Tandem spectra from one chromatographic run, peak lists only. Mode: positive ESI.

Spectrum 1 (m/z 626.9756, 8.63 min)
173.154   100, 117.091   49, 115.112   40, 233.176   29, 231.195   28, 175.134   27, 371.240   19, 387.271   19, 427.302   17, 429.281   17, 311.220   16, 369.260   16, 543.384   13, 487.327   12, 445.314   12, 174.157   12, 255.158   11, 485.343   11

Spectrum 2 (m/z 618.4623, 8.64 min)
540.005   100, 117.091   43, 173.151   29, 413.980   29, 475.985   28, 309.941   28, 558.007   28, 115.110   25, 290.924   25, 115.075   24, 159.136   20, 353.968   19, 393.976   19, 133.087   18, 355.029   18, 415.965   18, 477.988   18, 559.513   18

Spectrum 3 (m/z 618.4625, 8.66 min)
117.091   100, 540.005   30, 175.134   30, 477.985   29, 115.075   20, 393.966   18, 115.114   18, 475.995   18, 118.095   17, 415.981   17, 173.151   16, 331.952   15, 559.516   14, 411.991   13, 558.014   13, 99.084   12, 455.981   12, 344.792   11

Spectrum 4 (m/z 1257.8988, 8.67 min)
1257.898   100, 173.154   7, 1253.945   3, 1254.945   3, 115.112   2, 174.158   1, 231.194   1, 117.091   1, 1252.943   1, 1255.949   1, 232.198   1, 175.132   1, 159.138   1, 289.234   1, 233.174   1

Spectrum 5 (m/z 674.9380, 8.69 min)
640.443   100, 640.944   76, 641.446   43, 641.946   12, 642.450   3, 140.071   2, 640.857   2, 651.941   2, 251.190   2, 282.953   2, 145.102   2, 231.066   2, 332.955   2, 560.512   2, 640.664   2, 641.710   2, 658.926   2, 441.300   2

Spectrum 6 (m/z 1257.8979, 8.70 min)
1257.897   100, 173.154   6, 1253.947   3, 231.196   3, 115.115   3, 1254.950   2, 1252.942   2, 232.198   1, 291.216   1, 1255.944   1, 174.157   1, 175.135   1, 117.092   1, 347.275   1, 101.096   1, 233.173   1, 116.113   1

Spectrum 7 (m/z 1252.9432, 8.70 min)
173.153   100, 1252.941   34, 115.112   26, 117.092   23, 231.194   20, 175.132   16, 174.156   9, 289.237   9, 232.200   6, 159.138   5, 116.116   4, 233.173   4, 347.285   3, 369.140   3, 191.161   3, 291.219   3, 157.126   3, 135.099   3

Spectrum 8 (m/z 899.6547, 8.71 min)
173.153   100, 231.193   47, 369.261   27, 429.278   25, 115.113   24, 289.234   23, 185.133   23, 899.654   21, 117.093   20, 371.239   16, 232.200   16, 487.323   16, 174.157   14, 543.390   14, 233.175   13, 214.155   12, 290.240   12, 313.201   11

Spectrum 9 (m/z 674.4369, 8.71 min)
640.442   100, 640.949   79, 641.449   25, 670.977   12, 641.956   10, 671.477   9, 670.474   5, 640.655   5, 585.549   4, 291.128   4, 319.159   4, 128.954   4, 295.894   4, 184.893   3, 357.856   3, 641.665   3, 429.320   3, 494.908   3

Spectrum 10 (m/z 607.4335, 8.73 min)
371.238   100, 173.154   98, 429.277   85, 387.271   85, 117.091   70, 311.218   70, 233.172   68, 563.381   49, 174.154   48, 369.260   47, 372.245   46, 445.321   46

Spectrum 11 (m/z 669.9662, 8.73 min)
669.967   100, 173.153   10, 640.446   4, 387.272   2, 429.283   2, 115.111   2, 371.237   2, 174.157   2, 485.344   2, 563.375   2, 430.288   1, 445.311   1, 369.259   1, 117.092   1, 487.320   1, 233.176   1, 370.267   1, 289.236   1

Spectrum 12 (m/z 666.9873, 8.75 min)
173.153   100, 231.194   47, 117.091   37, 115.112   28, 371.240   21, 429.281   17, 174.156   15, 233.174   13, 185.134   13, 369.262   13, 311.218   13, 175.132   11, 485.343   11, 427.301   11, 543.387   11, 445.313   10, 503.354   10, 372.243   9

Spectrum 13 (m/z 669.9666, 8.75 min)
669.967   100, 173.153   3, 115.113   1, 231.197   1, 429.281   1, 369.259   1, 311.218   1, 371.238   1, 487.323   1, 543.384   1, 445.310   1, 427.299   1

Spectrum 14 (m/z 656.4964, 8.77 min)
173.154   100, 117.091   58, 115.112   57, 233.173   35, 231.194   31, 427.305   25, 311.218   20, 445.316   19, 371.241   19, 369.262   18, 175.133   18, 429.282   18, 387.274   18, 115.076   14, 174.158   12, 487.326   12, 503.352   11, 601.424   11

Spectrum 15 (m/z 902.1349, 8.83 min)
902.134   100, 173.154   24, 231.195   11, 115.112   6, 487.320   6, 174.155   5, 185.131   5, 371.239   5, 117.091   5, 429.282   4, 899.651   4, 311.217   4, 214.156   4, 369.259   4, 233.176   4, 272.195   3, 669.467   3, 175.131   3

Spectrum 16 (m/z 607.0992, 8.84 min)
173.154   100, 115.112   44, 117.091   41, 231.193   39, 503.355   37, 371.242   36, 369.260   32, 563.375   29, 427.299   29, 445.314   26, 233.172   25, 485.346   23, 487.326   23, 159.138   22, 311.216   22, 290.242   22, 429.223   22

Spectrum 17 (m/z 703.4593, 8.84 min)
669.465   100, 669.966   72, 670.467   27, 670.969   14, 669.385   3, 700.006   3, 157.122   3, 671.472   2, 671.981   2, 609.093   2, 670.810   2, 668.106   2, 670.270   2, 670.154   1, 670.617   1, 668.987   1, 671.732   1, 369.251   1

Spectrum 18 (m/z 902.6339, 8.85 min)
902.633   100, 173.153   39, 231.195   17, 214.154   12, 429.282   10, 115.111   10, 185.133   9, 899.654   8, 117.092   8, 371.237   6, 289.240   6, 272.197   5, 369.262   5, 313.199   5, 427.301   4, 387.280   4, 311.222   4, 900.151   4

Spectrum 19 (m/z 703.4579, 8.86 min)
669.465   100, 669.965   85, 670.464   31, 670.972   10, 699.993   2, 670.388   2, 699.495   2, 668.926   2, 700.492   2, 380.750   2, 671.475   2, 111.065   2, 669.663   2, 690.441   2, 326.961   2, 101.071   2, 701.099   2, 670.776   2

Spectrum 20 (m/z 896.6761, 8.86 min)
173.153   100, 231.196   44, 115.112   29, 117.091   26, 233.174   20, 429.282   14, 291.219   13, 214.155   12, 174.157   12, 175.133   10, 185.131   10, 543.384   9, 369.261   9, 371.240   9, 487.322   8, 289.235   8, 232.195   7, 313.199   7

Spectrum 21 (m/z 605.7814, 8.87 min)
173.153   100, 115.113   45, 369.259   44, 371.238   40, 311.217   37, 233.176   34, 231.195   33, 563.375   31, 117.091   29, 447.294   27, 312.229   27, 243.172   26, 387.270   26, 175.128   25, 408.296   24, 313.200   24, 466.313   22, 485.344   22

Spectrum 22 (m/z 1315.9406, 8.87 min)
1315.936   100, 173.154   10, 116.120   6, 174.160   5, 473.240   5, 1310.956   5, 175.134   5, 1311.980   4, 284.811   4, 341.207   4, 827.817   4, 1171.279   4, 1311.936   4, 231.194   4, 292.218   3, 115.113   3

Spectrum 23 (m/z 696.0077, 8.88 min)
173.153   100, 231.196   48, 115.112   39, 669.968   31, 233.174   30, 369.257   30, 117.090   27, 371.242   19, 387.270   18, 289.238   18, 214.152   17, 429.282   16, 311.219   15, 669.466   15, 175.133   15, 255.158   14, 313.198   14, 427.304   14

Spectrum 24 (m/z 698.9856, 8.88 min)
698.987   100, 173.153   8, 669.463   6, 429.280   3, 669.966   3, 445.310   2, 231.194   2, 487.321   2, 115.111   2, 371.243   2, 679.462   1, 428.306   1, 311.223   1, 87.048   1, 117.092   1, 369.259   1, 544.389   1, 214.153   1

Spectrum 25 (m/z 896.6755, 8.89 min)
173.154   100, 115.112   33, 231.195   31, 233.175   17, 429.282   16, 175.133   15, 117.091   13, 371.239   11, 174.156   11, 232.196   10, 101.098   8, 427.305   8, 289.233   7, 311.220   7, 157.120   7, 214.159   7, 485.343   7, 369.258   7

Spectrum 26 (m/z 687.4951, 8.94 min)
173.154   100, 115.112   44, 117.091   37, 231.195   25, 429.281   24, 371.240   22, 233.174   22, 311.219   19, 485.346   18, 174.157   17, 369.262   16, 427.303   13, 387.272   12, 487.323   12, 255.156   11, 543.384   10, 445.313   10, 175.133   9

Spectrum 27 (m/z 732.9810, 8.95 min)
698.485   100, 698.988   75, 699.489   32, 699.987   13, 700.494   7, 293.931   2, 700.991   2, 698.671   2, 435.823   2, 699.072   2, 730.502   2, 710.474   2, 681.522   2, 698.024   2, 140.057   2, 673.436   2, 313.171   2, 117.118   2

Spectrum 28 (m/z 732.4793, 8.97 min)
698.485   100, 698.986   97, 699.487   45, 699.986   17, 700.993   3, 698.621   3, 98.071   2, 101.071   2, 425.865   2, 699.203   2, 698.704   2, 699.083   2, 138.117   2, 488.319   2, 173.153   2, 699.304   2, 133.069   2, 215.994   2

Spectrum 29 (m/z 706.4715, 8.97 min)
706.472   100, 295.895   14, 686.817   10, 235.147   10, 313.964   9, 704.961   9, 157.100   9, 219.131   9, 256.163   9, 443.195   8, 686.461   8, 117.092   8, 233.160   8, 570.475   8, 284.261   8, 104.007   7, 669.973   7, 173.152   7

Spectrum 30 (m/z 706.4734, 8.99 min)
706.469   100, 115.116   11, 704.463   9, 522.299   7, 643.952   7, 669.437   7, 118.062   6, 174.160   6, 272.124   6, 286.006   6, 670.426   6, 118.094   6, 175.134   6, 203.127   6, 528.841   6, 551.515   6, 309.224   6, 169.027   6

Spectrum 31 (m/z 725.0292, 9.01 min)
173.154   100, 698.487   91, 698.987   75, 699.489   47, 174.156   28, 231.197   27, 117.091   24, 289.238   21, 115.112   20, 487.320   18, 152.007   16, 699.991   14, 699.089   11, 698.816   11, 284.812   11, 561.404   11, 313.194   10, 371.248   10

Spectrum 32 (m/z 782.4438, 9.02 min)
698.989   100, 698.484   83, 699.488   27, 699.083   11, 700.984   11, 699.992   10, 778.037   8, 729.142   7, 635.009   6, 329.976   6, 190.116   6, 519.037   6, 779.040   5, 779.536   5, 485.282   5, 528.924   5, 739.542   5, 229.139   5

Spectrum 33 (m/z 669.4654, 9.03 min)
669.465   100, 309.282   46, 400.265   29, 283.257   21, 281.257   18, 309.129   18, 173.157   18, 426.915   18, 629.002   18, 313.199   17, 346.970   17, 399.150   17, 361.195   16, 603.367   16, 118.103   15, 231.064   15, 239.158   15, 82.938   15

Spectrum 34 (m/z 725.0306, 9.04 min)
173.154   100, 117.091   37, 115.113   24, 698.485   23, 371.242   23, 175.132   22, 231.194   21, 429.279   16, 561.394   15, 233.174   15, 174.157   14, 369.261   13, 698.983   13, 445.316   12, 311.220   11, 387.271   11, 427.296   10, 601.429   10

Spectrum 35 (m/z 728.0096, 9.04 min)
728.010   100, 698.484   8, 173.154   7, 231.195   3, 115.113   3, 698.989   3, 487.322   3, 371.241   3, 543.385   2, 233.173   2, 174.156   2, 503.352   2, 255.159   2, 429.283   2, 430.284   2, 232.201   1, 485.342   1, 117.092   1

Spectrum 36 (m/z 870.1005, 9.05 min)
87.045   100, 203.129   79, 417.248   55, 117.091   44, 87.072   40, 341.194   38, 487.319   36, 515.321   35, 707.457   33, 867.612   32, 175.131   29, 342.202   28, 765.501   28, 261.173   27, 377.238   25, 429.285   25, 457.289   23, 534.341   22

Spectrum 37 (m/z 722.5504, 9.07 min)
173.154   100, 231.194   45, 115.112   40, 117.091   28, 233.174   18, 429.281   18, 175.132   17, 371.239   17, 369.261   11, 174.157   11, 445.313   10, 289.237   9, 311.219   8, 255.158   8, 487.322   8, 214.158   7, 427.303   7, 679.459   7

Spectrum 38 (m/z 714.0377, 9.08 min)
173.154   100, 115.111   46, 117.091   39, 233.175   31, 429.281   30, 231.195   30, 175.133   21, 487.322   18, 371.240   17, 427.299   14, 174.156   14, 387.274   13, 485.341   13, 369.261   12, 289.237   12, 291.215   10, 311.218   10, 159.136   10

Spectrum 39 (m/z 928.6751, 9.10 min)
173.153   100, 231.195   45, 115.112   43, 233.174   40, 174.157   39, 175.131   20, 429.281   20, 117.093   19, 157.121   15, 289.234   13, 485.346   12, 159.134   12, 563.380   12, 617.420   12, 232.195   11, 243.175   11, 191.166   11, 371.238   11

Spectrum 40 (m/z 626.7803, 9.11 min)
173.154   100, 115.113   82, 231.195   47, 429.279   47, 621.417   43, 117.090   40, 233.177   38, 370.258   37, 313.194   36, 445.308   34, 624.024   33, 247.103   32, 175.138   30, 387.275   29, 524.353   29, 174.158   29, 369.256   28, 388.276   27

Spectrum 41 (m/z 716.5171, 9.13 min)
173.154   100, 115.112   54, 117.091   35, 231.196   31, 429.282   30, 371.240   25, 369.261   21, 311.219   20, 174.156   16, 233.175   15, 387.272   14, 175.132   14, 485.345   14, 487.325   13, 543.385   12, 427.301   12, 255.157   11, 601.430   10

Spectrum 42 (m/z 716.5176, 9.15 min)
173.154   100, 115.112   40, 117.091   35, 231.195   29, 371.240   22, 429.282   21, 369.261   20, 233.175   19, 311.220   17, 175.133   15, 174.157   15, 485.346   13, 487.326   12, 445.313   11, 427.304   11, 503.353   9, 387.273   9, 289.237   8

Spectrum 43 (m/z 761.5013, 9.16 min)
727.508   100, 728.009   75, 728.510   43, 729.010   16, 729.507   8, 233.168   2, 757.535   2, 331.214   2, 730.009   2, 117.090   2, 758.011   2, 737.516   1, 727.366   1, 307.272   1, 192.949   1, 242.853   1, 727.854   1, 214.157   1

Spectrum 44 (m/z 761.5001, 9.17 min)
728.009   100, 727.507   98, 728.511   43, 729.014   19, 729.505   4, 758.023   3, 738.493   3, 757.525   3, 727.866   3, 730.027   2, 389.245   2, 727.261   2, 117.091   2, 389.996   2, 726.053   2, 628.078   2, 758.646   2, 717.066   2

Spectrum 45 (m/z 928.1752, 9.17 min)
173.154   100, 231.195   43, 117.091   29, 115.113   26, 233.175   22, 214.153   21, 371.244   16, 175.133   16, 429.282   15, 311.219   12, 243.175   11, 289.237   11, 928.168   10, 291.218   10, 232.199   9, 217.178   9, 249.206   9, 185.135   9

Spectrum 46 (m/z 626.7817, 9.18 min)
173.153   100, 621.418   45, 231.195   37, 313.200   37, 429.283   37, 503.354   30, 117.091   29, 311.222   29, 255.153   25, 369.262   25, 622.425   24, 447.292   23, 563.383   23, 233.174   21, 331.205   21, 371.236   21, 545.371   20, 115.112   19

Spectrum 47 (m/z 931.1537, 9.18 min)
931.155   100, 173.154   24, 231.195   13, 115.112   10, 174.156   8, 371.243   7, 429.281   6, 117.093   6, 185.134   6, 928.676   5, 601.429   5, 214.156   5, 929.176   4, 233.172   4, 369.262   4, 729.014   4, 445.311   4, 255.156   3

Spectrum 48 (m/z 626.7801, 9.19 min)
173.153   100, 231.195   48, 369.261   48, 311.218   45, 389.251   42, 429.279   40, 117.092   39, 621.426   34, 428.295   33, 563.386   32, 371.237   31, 174.155   31, 115.113   30, 603.419   29, 313.198   28, 447.292   24, 545.362   23, 487.328   23

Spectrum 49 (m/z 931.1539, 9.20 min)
931.155   100, 173.153   23, 115.114   6, 371.239   6, 231.196   5, 185.134   5, 117.091   5, 289.238   5, 928.676   4, 243.176   4, 485.343   4, 430.285   3, 429.279   3, 214.153   3, 290.237   3, 233.176   3, 487.325   3, 601.427   3

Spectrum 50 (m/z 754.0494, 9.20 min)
173.153   100, 231.195   54, 115.112   41, 727.505   28, 117.091   27, 174.158   22, 175.132   21, 289.238   19, 233.173   18, 371.240   17, 429.281   17, 255.155   16, 737.499   15, 185.133   15, 347.279   15, 369.262   14, 728.007   14, 232.197   13

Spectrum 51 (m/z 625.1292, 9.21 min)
173.154   100, 622.026   62, 115.113   44, 117.093   39, 621.424   38, 231.194   37, 623.031   32, 371.238   31, 175.135   30, 313.199   28, 233.174   27, 429.284   27, 311.214   26, 540.013   25, 427.304   23, 563.371   23, 487.330   21, 387.272   19

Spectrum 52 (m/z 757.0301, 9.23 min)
757.030   100, 173.154   5, 231.195   2, 214.155   2, 115.112   2, 429.282   2, 185.134   2, 289.237   1, 371.241   1, 311.217   1, 117.091   1, 445.312   1, 369.262   1, 174.157   1, 232.198   1, 243.175   1, 487.325   1, 427.303   1

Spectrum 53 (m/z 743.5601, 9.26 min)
173.154   100, 115.113   36, 117.092   36, 231.195   29, 233.175   28, 429.282   21, 369.263   17, 371.240   15, 487.323   12, 175.134   11, 485.341   11, 174.157   10, 543.386   10, 255.158   10, 427.303   9, 313.199   9, 311.221   9, 445.312   8

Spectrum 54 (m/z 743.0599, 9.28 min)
173.154   100, 231.196   33, 117.092   31, 115.112   28, 233.175   21, 371.240   17, 429.283   17, 175.133   16, 369.261   15, 311.220   15, 387.271   12, 487.323   11, 174.157   11, 485.346   10, 601.427   10, 289.238   9, 543.385   9, 675.466   8

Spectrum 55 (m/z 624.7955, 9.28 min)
622.030   100, 173.153   63, 371.240   26, 115.113   21, 231.195   19, 117.092   14, 623.034   13, 477.991   13, 540.006   13, 311.222   12, 429.283   11, 621.419   11, 185.134   11, 408.275   11, 505.338   10, 387.270   10, 487.322   9, 233.174   9

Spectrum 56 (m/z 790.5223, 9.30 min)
757.029   100, 756.528   99, 757.532   43, 758.033   20, 758.529   7, 757.146   3, 756.900   2, 87.045   2, 757.971   2, 788.891   2, 755.931   2, 756.328   2, 757.277   2, 101.072   2, 336.921   2, 759.042   2, 787.549   2, 249.153   2

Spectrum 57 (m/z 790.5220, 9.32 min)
756.528   100, 757.030   75, 757.533   52, 758.035   25, 758.530   7, 788.892   5, 759.025   4, 770.682   3, 786.550   3, 756.779   3, 349.993   2, 754.128   2, 755.972   2, 761.241   2, 101.073   2, 261.169   2, 295.897   2, 755.565   2

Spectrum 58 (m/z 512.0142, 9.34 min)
512.014   100, 371.240   32, 282.287   30, 388.283   19, 496.342   19, 189.112   18, 239.087   18, 152.972   17, 287.121   16, 237.099   16, 263.953   15, 309.138   15, 385.201   15, 181.082   14, 236.021   14, 321.154   14, 350.742   14, 487.319   14

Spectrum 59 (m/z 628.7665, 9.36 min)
628.766   100, 621.430   24, 371.239   18, 173.155   16, 487.330   15, 115.113   11, 313.197   10, 117.094   10, 311.215   10, 622.437   9, 231.196   9, 429.282   9, 586.544   9, 174.160   8, 379.254   8, 175.129   7, 379.750   7, 447.288   7

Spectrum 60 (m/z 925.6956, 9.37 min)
173.154   100, 115.112   38, 231.194   38, 175.133   20, 174.157   17, 87.045   16, 233.175   16, 203.127   15, 289.238   12, 159.135   12, 756.535   11, 429.279   10, 349.257   10, 117.091   10, 757.027   10, 371.242   9, 214.153   9, 291.216   9

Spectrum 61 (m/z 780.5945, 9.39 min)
173.154   100, 231.195   48, 115.112   46, 117.091   26, 175.132   22, 233.175   22, 371.237   21, 369.261   13, 289.237   11, 214.155   10, 174.157   10, 232.199   10, 291.214   9, 115.077   8, 429.281   8, 485.344   8, 545.368   7, 603.403   7

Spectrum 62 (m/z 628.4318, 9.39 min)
628.431   100, 173.152   19, 369.261   11, 174.155   9, 445.321   9, 379.268   8, 370.262   7, 387.262   7, 427.309   7, 597.890   7, 446.316   6, 563.384   6, 223.102   6, 397.222   6, 371.245   6, 429.286   6, 504.363   6, 621.418   5

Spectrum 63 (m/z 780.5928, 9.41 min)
173.154   100, 231.195   41, 115.112   34, 233.174   23, 117.092   23, 429.283   16, 175.133   15, 289.236   15, 174.158   11, 371.242   11, 369.260   10, 311.218   9, 427.302   9, 387.271   7, 232.200   7, 185.134   7, 487.326   6, 214.155   6

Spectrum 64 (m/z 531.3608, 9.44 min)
531.363   100, 311.219   10, 313.200   9, 427.305   9, 371.240   8, 263.958   8, 390.252   7, 429.279   7, 502.413   7, 369.259   6, 524.881   6, 175.129   6, 190.017   6, 104.005   6, 408.269   6

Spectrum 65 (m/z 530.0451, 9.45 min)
231.201   100, 371.248   85, 313.200   77, 372.245   71, 429.282   69, 115.116   68, 428.289   62, 380.760   58, 496.311   58, 117.093   57, 85.102   55, 313.238   54, 429.316   54, 445.316   54

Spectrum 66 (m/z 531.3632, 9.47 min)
531.363   100, 173.156   15, 387.272   9, 445.321   7, 389.249   6, 313.198   6, 427.293   5, 158.968   5, 467.297   5, 371.240   5, 429.282   5, 195.973   5, 295.893   4, 379.753   4, 116.112   4, 437.275   4, 89.064   4

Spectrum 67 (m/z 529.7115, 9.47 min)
173.152   100, 371.244   97, 372.238   72, 369.260   68, 117.091   64, 311.217   54, 447.303   51, 505.342   50, 429.278   49, 387.273   45, 115.113   40

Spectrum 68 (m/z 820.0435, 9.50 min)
785.549   100, 786.052   86, 786.551   60, 787.052   10, 563.376   6, 621.420   6, 175.132   5, 787.550   5, 389.250   5, 737.504   4, 447.286   4, 505.331   4, 101.071   4, 157.123   4, 409.265   3, 622.422   3, 525.350   3, 612.417   3

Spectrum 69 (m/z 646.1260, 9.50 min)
173.154   100, 115.113   50, 203.130   40, 231.194   39, 503.351   36, 429.278   35, 389.252   35, 487.329   33, 117.090   30, 379.260   28, 563.386   26, 371.245   25, 174.162   24, 313.199   23, 249.206   23, 387.277   23

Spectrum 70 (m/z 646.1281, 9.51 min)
115.112   100, 173.154   95, 233.173   79, 371.240   68, 117.091   60, 231.199   59, 369.255   56, 429.297   51, 88.048   47, 503.352   46, 234.178   43, 621.405   40, 341.194   40, 379.254   37, 311.222   36, 296.892   33, 561.395   33, 632.082   33

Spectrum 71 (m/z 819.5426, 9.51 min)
786.051   100, 785.548   83, 786.552   48, 787.051   20, 525.345   6, 787.549   5, 117.092   5, 438.283   5, 157.124   5, 815.089   4, 780.939   4, 175.135   4, 233.174   4, 389.249   4, 612.904   4, 815.571   4, 583.387   4, 679.467   4

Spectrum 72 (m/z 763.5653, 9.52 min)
737.513   100, 447.289   98, 467.300   74, 389.249   70, 234.177   69, 679.466   64, 563.386   63, 438.787   56, 380.247   54, 622.428   51, 438.287   50, 554.364   50, 506.340   49, 583.380   49, 706.298   48, 371.739   47, 621.416   47, 409.267   45

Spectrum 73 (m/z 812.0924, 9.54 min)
173.153   100, 785.554   87, 117.090   81, 115.113   71, 231.196   61, 233.173   39, 786.051   34, 786.560   33, 369.262   33, 429.283   30, 175.131   26, 159.137   24, 427.304   23, 485.339   19, 214.159   19, 574.904   18, 233.023   18, 387.275   17

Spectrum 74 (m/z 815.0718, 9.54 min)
815.072   100, 785.551   28, 173.154   23, 786.052   18, 786.547   13, 231.196   13, 117.093   12, 371.244   7, 369.262   6, 233.170   5, 787.065   5, 387.273   5, 214.154   5, 255.160   5, 543.392   5, 429.281   5, 289.235   4, 505.339   4

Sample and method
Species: Homo sapiens
MS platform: maXis
Sample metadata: treatment: immunosuppressant therapy after organ transplant; clinical group: transplant recipients, chronic illness; side: Right; extract: methanol 100%; time: lab visit; method: reverse phase C18, ESI positive, maXis Impact HD; material: axilla skin swab
Project: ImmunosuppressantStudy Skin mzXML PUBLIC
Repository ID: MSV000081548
